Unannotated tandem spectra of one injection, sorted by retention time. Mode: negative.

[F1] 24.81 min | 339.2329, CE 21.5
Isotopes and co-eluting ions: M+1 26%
++++, >50% | 339.2329
+, <5% | 163.1115

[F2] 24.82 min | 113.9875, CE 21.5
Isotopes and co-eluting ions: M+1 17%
++++, >50% | 68.9942, 69.9976
++, 5-20% | 70.0894, 113.9876
+, <5% | 57.0330, 59.0486, 97.9295

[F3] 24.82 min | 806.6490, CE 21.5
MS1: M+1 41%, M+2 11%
++++, >50% | 112.9842
+++, 20-50% | 68.8829
++, 5-20% | 68.8787, 68.9943

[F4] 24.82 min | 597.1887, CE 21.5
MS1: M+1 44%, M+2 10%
++++, >50% | 115.9192, 158.9744
+++, 20-50% | 100.9323
++, 5-20% | 112.9842
+, <5% | 165.0639, 437.3038

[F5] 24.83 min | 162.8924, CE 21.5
++++, >50% | 162.8925
++, 5-20% | 71.0839, 71.0875, 118.9918, 119.0491
+, <5% | 71.0767

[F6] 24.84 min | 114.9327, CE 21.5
++++, >50% | 68.9943, 99.9243, 114.9327
++, 5-20% | 71.0486, 97.9299

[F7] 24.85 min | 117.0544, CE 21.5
++++, >50% | 99.9243
+++, 20-50% | 73.0280
++, 5-20% | 100.9246

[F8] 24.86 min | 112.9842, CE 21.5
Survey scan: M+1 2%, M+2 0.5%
++++, >50% | 68.9943
++, 5-20% | 112.9843

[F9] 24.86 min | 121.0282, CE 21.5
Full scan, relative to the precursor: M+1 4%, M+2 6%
++++, >50% | 121.0282
++, 5-20% | 70.4249
+, <5% | 54.8278, 70.4207, 77.4950, 81.1382, 94.0285

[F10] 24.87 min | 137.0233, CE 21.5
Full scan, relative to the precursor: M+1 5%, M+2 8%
++++, >50% | 93.0332, 137.0234
++, 5-20% | 108.0201, 108.8985

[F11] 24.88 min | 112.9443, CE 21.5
++++, >50% | 68.9942

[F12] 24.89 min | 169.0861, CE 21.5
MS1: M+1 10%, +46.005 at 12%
++++, >50% | 125.0958
+++, 20-50% | 169.0861
++, 5-20% | 71.0486, 97.0642, 125.0592
+, <5% | 123.0802, 141.0904

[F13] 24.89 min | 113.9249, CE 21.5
++++, >50% | 68.9942, 69.9976
+++, 20-50% | 113.9249
++, 5-20% | 70.0787, 97.9298
+, <5% | 59.0485

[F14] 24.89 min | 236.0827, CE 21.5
++++, >50% | 176.0245, 178.0400
+++, 20-50% | 103.9187, 174.0087, 203.9405, 204.9397, 236.0831
++, 5-20% | 91.9299, 107.9246, 108.8725, 112.1085, 125.8587, 135.9925, 145.9292, 161.8941, 194.0346

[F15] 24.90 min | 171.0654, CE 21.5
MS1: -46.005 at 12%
++++, >50% | 127.0753
+++, 20-50% | 171.0652
++, 5-20% | 112.9843, 127.1113, 128.1069, 146.0203

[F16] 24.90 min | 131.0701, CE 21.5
++++, >50% | 87.0437, 113.9249, 131.0701
+++, 20-50% | 85.0645, 99.9246
++, 5-20% | 59.0122, 65.9973, 83.9059

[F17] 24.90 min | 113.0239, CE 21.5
++++, >50% | 68.9942

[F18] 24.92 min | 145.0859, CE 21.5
++++, >50% | 115.9194
+++, 20-50% | 100.9322
++, 5-20% | 83.0486, 99.0803, 101.0594, 116.9195, 145.0856
+, <5% | 99.9245, 101.9323, 116.9273

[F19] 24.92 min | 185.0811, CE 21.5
++++, >50% | 140.8988, 141.0909, 156.8938, 185.0812
+++, 20-50% | 125.0959
++, 5-20% | 59.0123, 97.0646, 97.9139, 123.0805, 127.8884, 138.8893, 139.8885, 141.0546, 141.9034, 167.0699
+, <5% | 77.1066, 113.0956

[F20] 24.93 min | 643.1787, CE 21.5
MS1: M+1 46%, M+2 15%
++++, >50% | 158.9746
+++, 20-50% | 100.9322, 115.9193
++, 5-20% | 71.0795, 71.0840, 71.0873, 186.0535, 254.1102, 304.3150, 480.0086, 516.9809

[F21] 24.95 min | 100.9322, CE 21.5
++++, >50% | 100.9322
+, <5% | 57.0330

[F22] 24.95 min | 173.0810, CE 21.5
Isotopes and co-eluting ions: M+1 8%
++++, >50% | 111.0802, 173.0810
++, 5-20% | 70.0575, 129.0909, 129.8781
+, <5% | 59.0121, 99.9241, 112.0834, 115.9194, 116.9271, 127.1115, 129.0542

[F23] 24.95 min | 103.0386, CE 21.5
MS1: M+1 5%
++++, >50% | 57.0331
+++, 20-50% | 103.0388
++, 5-20% | 59.0123, 59.0487, 100.9244

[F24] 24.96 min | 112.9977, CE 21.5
++++, >50% | 68.9942

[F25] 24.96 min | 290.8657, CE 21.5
++++, >50% | 258.8756
++, 5-20% | 112.9845, 164.8877
+, <5% | 290.8640

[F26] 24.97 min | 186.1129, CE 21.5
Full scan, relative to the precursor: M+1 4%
++++, >50% | 125.0958, 186.1127
++, 5-20% | 142.8969, 158.8921
+, <5% | 97.0642, 127.8879, 139.8882, 141.9037, 142.0943, 169.0863

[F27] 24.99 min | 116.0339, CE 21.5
++++, >50% | 99.9243
+, <5% | 71.0796, 71.0836, 73.0280, 98.0233, 100.9247

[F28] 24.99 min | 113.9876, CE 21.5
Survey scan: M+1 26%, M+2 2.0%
++++, >50% | 68.9943, 69.9976
+++, 20-50% | 113.9876
++, 5-20% | 97.9300
+, <5% | 59.0488

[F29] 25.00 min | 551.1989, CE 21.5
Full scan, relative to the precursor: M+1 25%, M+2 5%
++++, >50% | 112.9842
++, 5-20% | 68.9943
+, <5% | 70.9712

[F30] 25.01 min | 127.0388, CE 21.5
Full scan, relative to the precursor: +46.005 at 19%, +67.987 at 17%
++++, >50% | 83.0486
+++, 20-50% | 127.0390
++, 5-20% | 77.9564, 80.9409, 119.9961

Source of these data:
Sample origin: Solanum lycopersicum
Acquired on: Thermo Q Exactive Plus Orbitrap
This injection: method: C30 reversed phase, negative mode; material: roots; extract: isopropanol/chloroform/methanol lipid extraction; strain: Moneymaker; treatment: control (no waterlogging); chromatography: Reversed phase; Thermo Accucore C30 (150 x 2.1mm,2.6um)
Title: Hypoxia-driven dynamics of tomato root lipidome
